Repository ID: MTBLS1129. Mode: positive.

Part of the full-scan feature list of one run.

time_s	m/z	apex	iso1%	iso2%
244	521.819	3.1e4	-	-
244	606.969	3.1e4	-	-
244	518.154	3.0e4	45	-
244	520.167	3.0e4	-	-
244	521.652	2.9e4	-	-
244	634.173	2.6e4	-	-
244	610.577	2.6e4	-	-
244	623.365	2.6e4	-	-
244	623.564	2.5e4	-	-
244	520.334	2.2e4	-	-
244	766.721	2.1e4	148	-
244	517.328	2.0e4	-	-
244	510.645	2.0e4	63	-
244	776.708	2.0e4	-	-
244	623.763	1.8e4	-	-
244	774.954	1.7e4	-	-
244	255.945	1.7e4	-	-
244	517.162	1.6e4	-	-
244	517.503	1.5e4	-	-
244	774.704	1.4e4	-	-
244	626.986	5.6e4	-	-
244	625.790	5.3e4	-	-
244	630.990	5.2e4	-	-
244	784.723	5.0e4	48	-
244	527.507	5.0e4	-	-
244	520.990	4.9e4	-	-
244	528.991	4.2e4	80	-
244	627.184	4.0e4	-	-
244	615.776	3.4e4	-	-
244	619.181	3.2e4	-	-
244	615.977	3.1e4	-	-
244	634.372	3.0e4	-	-
244	777.981	2.8e4	-	-
244	778.235	2.6e4	-	-
244	624.978	2.6e4	-	-
244	642.786	2.5e4	-	-
244	517.986	2.3e4	91	-
244	787.202	2.3e4	-	-
244	527.839	2.1e4	-	-
244	522.646	1.7e4	-	-
244	525.827	1.4e4	-	-
244	634.595	5.8e4	-	-
244	528.160	5.7e4	99	-
244	635.991	4.9e4	-	-
244	639.796	4.7e4	-	-
244	626.393	4.6e4	-	-
244	527.672	4.3e4	-	-
244	532.171	4.1e4	-	-
244	532.005	3.9e4	-	-
244	627.986	3.8e4	-	-
244	525.490	3.6e4	-	-
244	624.781	3.5e4	-	-
244	619.382	3.3e4	-	-
244	524.666	3.3e4	-	-
244	633.785	3.1e4	-	-
244	635.394	3.1e4	-	-
244	651.592	2.7e4	-	-
244	642.979	2.6e4	-	-
244	787.465	2.6e4	61	-
244	525.321	2.4e4	149	-
244	632.568	2.4e4	-	-
244	530.155	2.3e4	-	-
244	524.832	2.3e4	-	-
244	520.652	2.2e4	-	-
244	789.240	2.1e4	-	-
244	627.385	2.0e4	-	-
244	787.715	2.0e4	-	-
244	531.836	1.9e4	96	-
245	643.400	5.6e4	-	-
245	536.499	5.6e4	-	-
245	635.201	5.2e4	-	-
245	536.664	5.1e4	-	-
245	534.675	5.0e4	124	-
245	644.007	4.9e4	-	-
245	648.601	4.7e4	-	-
245	795.726	4.7e4	50	-
245	536.002	4.6e4	-	-
245	532.830	4.6e4	58	-
245	532.662	4.3e4	94	-
245	644.394	4.2e4	-	-
245	633.387	4.0e4	-	-
245	628.186	3.7e4	-	-
245	795.978	3.7e4	-	-
245	624.581	3.3e4	-	-
245	543.502	3.3e4	-	-
245	651.395	3.1e4	-	-
245	788.988	3.0e4	57	-
245	640.974	2.7e4	-	-
245	798.470	2.7e4	-	-
245	642.588	2.7e4	-	-
245	536.832	2.6e4	-	-
245	533.662	2.6e4	-	-
245	809.726	2.6e4	-	-
245	651.784	2.4e4	-	-
245	641.373	2.3e4	-	-
245	798.722	2.2e4	-	-
245	526.322	2.1e4	79	-
245	553.335	2.0e4	-	-
245	546.164	2.0e4	-	-
245	796.961	1.6e4	-	-
245	542.015	5.9e4	143	-
245	806.734	5.4e4	-	-
245	539.340	5.2e4	67	-
245	657.406	4.6e4	-	-
245	539.997	4.2e4	93	-
245	806.980	4.2e4	-	-
245	644.796	4.1e4	-	-
245	539.175	3.6e4	119	-
245	636.991	3.6e4	-	-
245	633.586	3.4e4	-	-
245	660.590	2.8e4	-	-
245	540.501	2.8e4	103	-
245	809.476	2.6e4	-	-
245	651.980	2.6e4	-	-
245	799.994	2.5e4	-	-
245	807.234	2.5e4	-	-
245	537.156	2.5e4	-	-
245	560.840	2.4e4	-	-
245	800.247	2.1e4	-	-
245	538.163	1.8e4	92	-
245	652.207	5.5e4	-	-
245	653.399	5.1e4	-	-
245	652.809	5.1e4	-	-
245	817.741	4.8e4	-	-
245	644.594	4.6e4	-	-
245	653.599	4.3e4	-	-
245	551.507	4.0e4	-	-
245	645.597	4.0e4	-	-
245	642.191	3.9e4	-	-
245	548.167	3.7e4	70	-
245	653.199	3.6e4	-	-
245	642.390	3.6e4	-	-
245	645.796	3.5e4	-	-
245	817.488	3.3e4	109	-
245	658.786	3.3e4	-	-
245	649.982	3.1e4	-	-
245	651.196	3.0e4	-	-
245	820.485	2.8e4	-	-
245	547.841	2.7e4	-	-
245	535.329	2.6e4	-	-
245	810.992	2.4e4	125	-
245	551.833	2.4e4	138	-
245	818.244	2.2e4	-	-
245	637.192	2.1e4	-	-
245	820.735	2.1e4	-	-
245	658.985	2.0e4	-	-
245	811.253	1.9e4	-	-
246	554.673	6.2e4	94	-
246	661.615	4.7e4	-	-
246	666.211	4.6e4	-	-
246	662.406	4.3e4	-	-
246	662.204	4.2e4	-	-
246	828.745	4.2e4	54	-
246	546.511	3.8e4	-	-
246	654.603	3.7e4	-	-
246	654.403	3.5e4	-	-
246	660.001	3.3e4	-	-
246	650.996	3.3e4	-	-
246	553.171	3.1e4	-	-
246	553.847	3.0e4	-	-
246	547.171	2.9e4	-	-
246	668.997	2.6e4	-	-
246	660.200	2.6e4	-	-
246	545.669	2.5e4	-	-
246	669.593	2.5e4	-	-
246	658.585	2.4e4	-	-
246	568.011	2.4e4	-	-
246	831.494	2.3e4	-	-
246	662.607	2.2e4	-	-
246	538.332	2.1e4	-	-
246	831.742	2.0e4	-	-
246	822.007	2.0e4	-	-
246	554.844	6.0e4	72	-
246	561.186	5.4e4	97	-
246	670.418	5.3e4	-	-
246	675.016	5.1e4	-	-
246	555.676	4.6e4	-	-
246	559.170	4.3e4	60	-
246	671.211	3.9e4	-	-
246	667.592	3.4e4	-	-
246	559.336	3.1e4	-	-
246	575.349	2.9e4	106	-
246	562.514	2.9e4	-	-
246	667.391	2.8e4	-	-
246	678.198	2.6e4	-	-
246	678.394	2.4e4	-	-
246	555.841	2.2e4	-	-
246	833.010	2.2e4	-	-
246	686.814	2.1e4	-	-
246	562.013	5.5e4	110	-
246	566.675	5.4e4	-	-
246	573.519	5.4e4	72	-
246	678.620	5.2e4	-	-
246	669.815	5.2e4	-	-
246	679.423	4.4e4	-	-
246	568.522	4.4e4	157	-
246	683.824	4.3e4	-	-
246	563.013	4.1e4	-	-
246	679.817	3.8e4	-	-
246	839.753	3.7e4	-	-
